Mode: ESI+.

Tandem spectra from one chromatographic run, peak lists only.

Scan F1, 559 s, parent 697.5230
{100.0792, 2} {108.0893, 2} {137.1051, 2} {169.0716, 2} {175.0972, 2} {233.1705, 1} {270.9996, 1} {302.2090, 2} {332.9305, 2} {348.7814, 1} {444.3564, 1} {474.8977, 2} {506.5855, 2} {509.3671, 1} {694.4546, 1} {694.6036, 2} {695.5236, 1} {697.5242, 100}

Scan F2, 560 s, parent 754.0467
{115.1105, 26} {157.0993, 17} {173.1510, 33} {183.1061, 16} {243.1779, 26} {244.1655, 15} {263.1179, 14} {330.2408, 19} {385.2593, 18} {395.7491, 14} {531.4369, 16} {589.6757, 15} {713.9874, 15} {751.4793, 25} {751.5465, 24} {752.1594, 14} {752.5044, 22} {754.0571, 100}

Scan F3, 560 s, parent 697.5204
{108.0871, 2} {113.1316, 2} {117.0869, 2} {131.0818, 2} {175.1372, 2} {190.9037, 3} {224.1681, 2} {260.8587, 2} {272.2329, 2} {396.7643, 2} {405.0194, 2} {431.2686, 2} {469.3195, 3} {617.9556, 2} {694.6012, 3} {694.7166, 2} {695.4998, 6} {697.5245, 100}

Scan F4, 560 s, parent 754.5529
{173.1546, 34} {177.1197, 31} {221.0894, 35} {226.9448, 28} {272.1464, 29} {272.1971, 64} {283.1201, 29} {302.7065, 28} {330.2412, 36} {386.2854, 30} {671.6223, 27} {710.1940, 33} {750.2418, 38} {751.5724, 51} {752.5104, 52} {752.5978, 35} {752.6342, 43} {754.5483, 100}

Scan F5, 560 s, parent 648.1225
{87.0451, 38} {99.0812, 30} {157.1193, 28} {159.1255, 28} {186.1234, 38} {202.1436, 31} {233.0285, 29} {233.1737, 44} {273.1702, 28} {389.2451, 31} {409.3608, 40} {410.3614, 35} {447.2965, 30} {617.5744, 35} {645.3143, 30} {645.5349, 42} {646.5014, 31} {648.1174, 100}

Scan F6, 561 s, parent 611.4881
{123.0434, 5} {211.2670, 5} {282.2838, 5} {329.2073, 5} {365.1955, 5} {396.8893, 5} {420.3754, 6} {423.3570, 5} {495.0047, 5} {563.5605, 8} {591.4961, 5} {608.4229, 8} {608.4683, 5} {609.2913, 6} {609.3655, 5} {609.4408, 6} {609.5036, 12} {611.4836, 100}

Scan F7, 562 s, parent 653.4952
{157.0834, 4} {173.1201, 3} {175.1160, 3} {179.1868, 3} {235.1073, 5} {247.8336, 3} {285.0284, 4} {309.1806, 5} {349.2694, 4} {375.2293, 4} {399.2398, 3} {410.3595, 4} {431.2727, 4} {575.8808, 4} {622.8527, 3} {650.5091, 4} {651.5184, 5} {653.4948, 100}

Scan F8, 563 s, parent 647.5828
{117.0964, 11} {154.0992, 33} {171.0989, 11} {171.1257, 52} {172.1189, 25} {195.1521, 11} {273.1888, 17} {302.2162, 23} {398.3560, 11} {409.3499, 79} {410.3459, 17} {505.3344, 12} {641.9481, 14} {645.4448, 11} {645.5022, 11} {645.5467, 18} {645.9437, 20} {647.5858, 100}

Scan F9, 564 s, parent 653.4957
{157.1029, 2} {190.9059, 2} {273.1899, 2} {316.9855, 2} {331.7272, 2} {368.7642, 2} {380.2555, 3} {407.2881, 2} {422.3810, 2} {438.2813, 2} {491.3480, 2} {500.5737, 2} {625.0305, 2} {650.4394, 2} {650.4961, 2} {651.4218, 2} {651.5080, 9} {653.4940, 100}

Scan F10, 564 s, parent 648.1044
{81.0331, 10} {153.0519, 8} {154.0950, 32} {155.1023, 10} {157.1090, 8} {171.1236, 43} {215.1389, 8} {227.1930, 11} {247.8324, 9} {398.9476, 10} {409.3583, 44} {410.3532, 17} {429.2904, 13} {645.5113, 20} {646.4394, 9} {646.4947, 11} {646.5667, 10} {648.1118, 100}

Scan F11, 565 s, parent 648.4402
{115.0726, 4} {155.0995, 6} {166.1294, 5} {171.1236, 15} {330.0897, 5} {364.2557, 5} {397.3093, 7} {408.1986, 5} {409.3500, 15} {429.2776, 4} {447.2919, 4} {632.9821, 6} {645.4986, 11} {646.4449, 6} {646.4979, 6} {646.5511, 5} {646.6735, 4} {648.4470, 100}

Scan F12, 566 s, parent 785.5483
{116.0786, 4} {117.0932, 9} {152.0435, 4} {173.1561, 4} {175.1315, 6} {193.0794, 5} {330.2348, 4} {499.3604, 7} {529.3768, 6} {546.3915, 5} {697.4840, 4} {699.4650, 5} {741.4552, 5} {757.6888, 4} {782.6201, 9} {783.0738, 7} {783.5873, 11} {785.5511, 100}

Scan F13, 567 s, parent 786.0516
{117.0911, 4} {145.0940, 3} {157.0244, 3} {173.1566, 3} {215.1847, 4} {253.1914, 3} {463.4068, 3} {529.3773, 6} {531.3860, 5} {545.8596, 4} {704.4864, 5} {735.5021, 3} {739.9134, 3} {760.4038, 4} {783.0795, 9} {783.5713, 7} {784.0859, 6} {786.0527, 100}

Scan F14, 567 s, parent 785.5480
{173.1517, 2} {175.1305, 2} {214.1546, 2} {330.9002, 2} {376.2894, 2} {400.9986, 2} {503.3274, 3} {702.4704, 2} {781.2907, 2} {781.3972, 2} {782.0352, 2} {782.1970, 2} {782.6147, 3} {783.0370, 2} {783.0753, 9} {783.5584, 7} {783.6089, 4} {785.5509, 100}

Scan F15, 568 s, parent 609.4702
{151.1091, 3} {195.1004, 3} {221.1747, 3} {223.1431, 3} {237.1071, 4} {251.1264, 3} {285.2310, 3} {299.1655, 4} {303.0589, 3} {369.1810, 3} {475.8022, 3} {491.2613, 3} {606.5200, 3} {606.5908, 9} {607.4013, 6} {607.5172, 4} {607.5947, 8} {609.4706, 100}

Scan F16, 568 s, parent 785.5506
{99.0855, 2} {108.0881, 3} {173.1558, 5} {204.1559, 1} {214.1555, 3} {272.7035, 2} {317.9038, 1} {329.2433, 1} {374.1949, 1} {529.3761, 2} {740.6566, 1} {781.8594, 1} {782.1777, 1} {782.5895, 1} {782.8571, 1} {783.0759, 7} {783.5732, 9} {785.5488, 100}

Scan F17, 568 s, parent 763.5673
{99.0839, 19} {108.0877, 21} {115.1108, 30} {117.0911, 100} {157.1230, 13} {173.1548, 58} {175.1329, 37} {231.1957, 29} {233.1738, 62} {289.2302, 14} {291.2161, 25} {759.7955, 13} {760.1697, 39} {760.5095, 52} {760.5810, 21} {760.8391, 31} {761.1632, 15} {761.5266, 15}

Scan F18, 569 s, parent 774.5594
{81.0313, 16} {101.0987, 11} {115.1113, 56} {117.0913, 12} {173.1544, 66} {175.1347, 20} {185.1354, 49} {214.1549, 100} {231.1916, 21} {233.1797, 17} {243.1761, 51} {272.1982, 30} {301.2167, 20} {427.2969, 11} {770.5170, 16} {771.0218, 30} {771.5358, 25} {771.5955, 20}

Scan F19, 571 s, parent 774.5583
{81.0319, 12} {115.1123, 74} {117.0919, 13} {173.1545, 100} {175.1322, 17} {185.1337, 34} {214.1553, 87} {231.1946, 41} {233.1733, 14} {243.1748, 90} {272.1979, 20} {301.2163, 18} {301.7189, 14} {311.2163, 14} {487.3194, 12} {771.0311, 24} {771.5580, 13} {771.6140, 12}

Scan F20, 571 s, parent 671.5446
{131.0897, 5} {233.1678, 7} {244.1628, 7} {253.2784, 4} {282.2751, 4} {333.1733, 5} {391.7907, 4} {445.2754, 6} {524.3409, 5} {637.4684, 5} {666.4481, 4} {667.3979, 6} {667.7880, 6} {668.1188, 6} {668.4670, 9} {669.4549, 6} {669.5244, 18} {671.5405, 100}

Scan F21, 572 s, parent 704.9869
{87.0456, 11} {95.0868, 18} {117.0980, 9} {176.0638, 10} {192.1632, 9} {203.0575, 10} {238.8233, 13} {410.9207, 10} {469.3155, 10} {474.2937, 11} {506.4035, 11} {562.5637, 10} {687.4807, 11} {701.5827, 10} {702.0157, 16} {702.5515, 11} {703.0087, 18} {704.9828, 100}

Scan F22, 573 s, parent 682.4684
{99.0759, 5} {169.0336, 5} {171.0736, 6} {175.1337, 6} {177.1711, 6} {205.0826, 4} {247.1771, 5} {283.2622, 11} {351.2387, 5} {381.1879, 5} {467.8182, 5} {563.3776, 5} {658.5580, 5} {679.3270, 5} {679.4384, 8} {680.5109, 100} {680.8372, 6} {682.4694, 84}

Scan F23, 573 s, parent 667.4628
{81.0247, 57} {117.0932, 81} {133.1029, 34} {186.1261, 61} {267.1783, 40} {273.1859, 77} {274.8523, 37} {312.2687, 32} {341.2850, 35} {377.2228, 34} {447.2934, 67} {465.3652, 43} {501.1917, 39} {663.4689, 38} {664.4810, 79} {665.4275, 41} {665.4930, 32} {665.5673, 100}

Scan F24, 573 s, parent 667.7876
{117.0912, 25} {157.1225, 13} {215.1399, 22} {233.1783, 24} {269.2484, 22} {283.2652, 28} {341.2899, 22} {369.3717, 30} {378.7158, 15} {380.2283, 13} {409.2677, 15} {414.2199, 14} {505.3315, 13} {664.4232, 17} {665.3362, 22} {665.4658, 23} {665.5711, 32} {667.7873, 100}

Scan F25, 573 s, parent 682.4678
{121.1081, 5} {124.0440, 4} {175.1324, 4} {190.9220, 4} {204.1472, 4} {250.9654, 4} {273.1773, 4} {281.8473, 4} {383.3259, 5} {389.2426, 5} {612.9299, 5} {671.1324, 5} {677.4330, 5} {679.5436, 6} {679.5881, 6} {679.8904, 5} {680.5107, 82} {682.4678, 100}

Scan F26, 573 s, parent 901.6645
{147.0079, 4} {166.1417, 4} {280.2749, 5} {309.2298, 4} {374.9743, 4} {447.8148, 7} {563.3731, 4} {631.4487, 5} {670.4316, 4} {709.4604, 4} {770.5201, 4} {814.4875, 5} {815.0438, 4} {815.5167, 4} {820.0548, 4} {853.5356, 5} {899.6455, 7} {901.6589, 100}

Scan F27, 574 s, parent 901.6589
{122.9416, 4} {161.1025, 6} {175.1413, 4} {177.1174, 5} {208.1006, 4} {228.2042, 6} {255.1209, 5} {313.1632, 5} {331.7179, 5} {567.1438, 6} {585.2640, 5} {705.4781, 5} {734.3123, 5} {811.5444, 6} {815.1024, 4} {897.6935, 5} {899.6699, 6} {901.6527, 100}

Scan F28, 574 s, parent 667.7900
{81.0301, 10} {99.0778, 8} {176.1355, 8} {273.1925, 8} {325.2210, 14} {331.2274, 8} {429.2916, 8} {438.3040, 7} {442.3370, 9} {506.3316, 8} {541.3953, 7} {663.2593, 9} {664.4062, 11} {665.0379, 7} {665.4396, 9} {665.4846, 10} {665.5469, 9} {667.7891, 100}

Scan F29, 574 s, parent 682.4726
{101.0947, 4} {119.0910, 4} {215.1433, 4} {283.2669, 9} {343.0410, 4} {397.2762, 4} {400.2254, 4} {401.2251, 4} {403.2354, 5} {525.3395, 4} {625.0585, 5} {651.9526, 4} {670.4425, 5} {679.4257, 4} {679.5296, 4} {679.9951, 8} {680.5135, 100} {682.4667, 65}

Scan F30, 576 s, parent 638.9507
{81.0624, 15} {95.0836, 12} {124.0910, 19} {177.0947, 14} {198.0815, 15} {283.2740, 14} {284.2723, 21} {321.1947, 13} {378.1924, 13} {391.2966, 15} {393.2018, 29} {515.3555, 14} {593.5757, 14} {635.4373, 13} {635.9678, 17} {637.3812, 17} {637.4476, 21} {638.9501, 100}
